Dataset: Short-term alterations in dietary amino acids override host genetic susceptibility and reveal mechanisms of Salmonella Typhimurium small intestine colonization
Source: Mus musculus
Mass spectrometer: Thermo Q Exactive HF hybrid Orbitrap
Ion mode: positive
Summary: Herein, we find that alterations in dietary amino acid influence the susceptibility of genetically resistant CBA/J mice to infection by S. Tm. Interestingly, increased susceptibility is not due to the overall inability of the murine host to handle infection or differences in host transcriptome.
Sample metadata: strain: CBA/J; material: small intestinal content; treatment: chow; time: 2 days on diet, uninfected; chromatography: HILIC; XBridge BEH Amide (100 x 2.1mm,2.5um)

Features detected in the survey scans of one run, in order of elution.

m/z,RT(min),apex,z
309.227,1.41,1.8e6,-
412.244,1.41,6.0e5,1
183.102,1.42,1.1e6,1
326.254,1.42,7.6e5,1
172.133,1.42,4.6e5,-
235.169,1.43,5.5e5,-
545.333,1.43,7.5e5,1
357.004,1.43,4.1e5,-
222.076,1.43,5.2e5,-
947.531,1.44,6.3e5,1
284.331,1.44,5.4e5,-
441.202,1.44,3.2e6,1
361.314,1.44,9.4e5,1
216.160,1.44,3.7e5,-
198.149,1.45,7.3e5,1
655.276,1.45,5.8e5,1
411.191,1.45,4.9e5,1
946.528,1.46,1.1e6,-
354.336,1.46,6.0e5,1
303.170,1.47,9.8e5,-
695.307,1.47,4.8e5,1
365.032,1.47,5.5e5,1
295.211,1.47,4.3e5,-
563.290,1.48,8.6e5,1
230.248,1.48,8.2e5,-
496.363,1.48,5.6e5,1
394.226,1.48,4.0e5,1
436.037,1.48,3.7e5,-
214.253,1.49,7.9e5,1
379.168,1.50,4.6e5,1
356.352,1.50,1.4e6,1
430.389,1.50,5.3e5,-
237.170,1.51,1.2e6,1
475.123,1.51,8.5e5,1
181.026,1.51,5.6e5,-
245.138,1.51,3.7e5,-
299.160,1.51,5.0e5,-
334.274,1.51,4.1e5,-
309.206,1.52,1.5e6,1
370.331,1.52,6.2e5,1
291.195,1.53,7.9e5,1
264.054,1.53,7.9e5,-
327.216,1.53,6.5e5,-
544.294,1.53,3.9e5,-
348.313,1.53,3.8e5,-
484.363,1.53,1.8e6,1
557.297,1.53,4.5e5,-
579.390,1.53,4.5e5,-
356.279,1.53,3.7e5,-
593.333,1.54,3.4e6,-
496.340,1.54,3.4e6,1
459.128,1.54,3.1e6,1
548.325,1.54,2.4e6,1
362.253,1.54,1.7e6,1
466.316,1.54,1.6e6,1
100.076,1.54,1.6e6,-
494.347,1.54,1.5e6,1
498.379,1.54,1.3e6,1
562.341,1.54,1.2e6,-
146.980,1.54,9.0e5,-
478.292,1.54,8.0e5,-
293.211,1.54,6.6e5,-
234.134,1.54,6.4e5,-
91.055,1.54,5.7e5,-
416.228,1.54,5.5e5,-
336.253,1.54,5.3e5,-
377.209,1.54,5.2e5,-
251.164,1.54,5.0e5,-
709.372,1.54,4.9e5,-
528.192,1.54,4.7e5,-
165.091,1.54,4.5e5,-
385.346,1.54,4.3e5,-
549.307,1.54,4.1e5,-
546.346,1.54,4.0e5,-
557.361,1.54,3.9e5,-
552.347,1.54,3.8e5,-
354.172,1.54,3.7e5,-
188.128,1.54,3.7e5,-
591.318,1.54,3.0e6,-
86.823,1.54,2.8e6,-
144.982,1.54,2.4e6,-
575.336,1.54,1.8e6,1
430.316,1.54,1.6e6,1
534.346,1.54,1.5e6,1
86.824,1.54,1.4e6,-
489.139,1.54,1.4e6,1
482.347,1.54,1.2e6,1
428.301,1.54,1.1e6,-
605.333,1.54,1.1e6,1
346.292,1.54,1.1e6,-
345.664,1.54,9.9e5,-
348.944,1.54,9.9e5,-
111.092,1.54,9.9e5,-
344.280,1.54,9.0e5,1
442.352,1.54,8.6e5,1
412.306,1.54,8.0e5,-
546.309,1.54,7.9e5,1
116.071,1.54,7.1e5,-
436.378,1.54,7.1e5,-
518.324,1.54,6.5e5,-
517.321,1.54,6.4e5,-
375.329,1.54,6.3e5,-
410.290,1.54,6.0e5,-
171.138,1.54,5.5e5,-
393.203,1.54,5.4e5,-
87.074,1.54,5.3e5,-
372.347,1.54,4.6e5,-
414.321,1.54,4.5e5,-
368.425,1.54,4.5e5,-
530.314,1.54,4.4e5,-
572.343,1.54,4.4e5,-
345.657,1.54,4.2e5,-
270.191,1.54,3.8e5,-
428.210,1.54,3.7e5,-
598.432,1.54,1.4e6,1
522.355,1.54,7.5e5,-
170.118,1.54,7.0e5,-
272.258,1.54,5.5e5,-
229.155,1.54,5.0e5,-
311.221,1.54,4.9e5,-
285.206,1.54,4.8e5,-
386.290,1.54,4.6e5,-
85.029,1.54,3.9e5,-
558.309,1.54,3.8e5,-
594.337,1.55,1.2e6,-
358.368,1.55,1.1e6,1
358.295,1.55,6.1e5,-
470.384,1.55,5.6e5,-
581.285,1.55,4.8e5,-
212.118,1.55,4.7e5,-
563.344,1.55,4.5e5,-
373.274,1.55,4.1e5,-
444.332,1.55,4.0e5,-
592.321,1.55,1.1e6,-
131.162,1.55,6.0e5,-
209.138,1.55,5.3e5,-
223.154,1.55,4.7e5,-
518.314,1.55,4.6e5,1
370.295,1.55,4.1e5,-
319.165,1.55,3.9e5,-
648.374,1.56,6.3e5,1
379.295,1.56,5.2e5,-
513.299,1.56,2.3e6,1
534.309,1.56,1.9e6,-
480.278,1.56,1.4e6,1
529.294,1.56,8.2e5,-
458.347,1.56,7.3e5,-
689.346,1.56,6.3e5,-
568.340,1.56,6.0e5,-
114.091,1.56,5.0e5,-
609.328,1.56,4.0e5,-
771.213,1.56,3.9e5,-
375.193,1.56,3.7e5,-
420.274,1.56,3.7e5,-
536.325,1.57,8.7e5,1
438.285,1.57,4.9e5,-
998.589,1.57,4.7e5,-
92.037,1.57,8.0e5,-
155.154,1.57,5.7e5,-
444.295,1.57,5.3e5,-
700.337,1.57,5.1e5,1
564.320,1.57,4.3e5,-
478.262,1.57,4.2e5,-
516.300,1.57,1.3e6,1
556.330,1.57,9.3e5,-
535.313,1.57,6.3e5,-
570.346,1.57,4.8e5,-
480.332,1.57,4.5e5,-
432.280,1.58,4.7e5,-
484.289,1.58,4.6e5,-
580.351,1.58,2.1e6,-
402.285,1.58,4.4e5,-
999.601,1.59,1.8e6,1
587.373,1.59,9.1e5,1
997.585,1.59,7.1e5,-
573.357,1.59,6.8e5,-
516.280,1.59,4.1e5,-
575.372,1.59,4.1e5,1
476.307,1.59,4.7e5,-
397.179,1.60,8.8e5,-
400.269,1.60,4.7e5,-
650.390,1.60,3.8e5,-
581.355,1.61,6.2e5,1
100.076,1.61,2.6e6,-
514.283,1.61,2.4e6,1
533.316,1.61,6.8e5,1
74.096,1.62,2.1e6,-
118.086,1.64,3.7e5,-
100.076,1.64,2.6e6,-
522.286,1.65,6.7e5,-
559.341,1.65,4.6e5,-
503.315,1.65,1.0e6,1
74.096,1.66,2.6e6,-
536.265,1.66,3.8e5,1
100.076,1.68,2.5e6,-
363.216,1.73,5.2e5,-
74.096,1.74,3.0e6,-
325.150,1.77,8.4e5,-
74.096,1.78,3.2e6,-
594.400,1.78,1.7e6,1
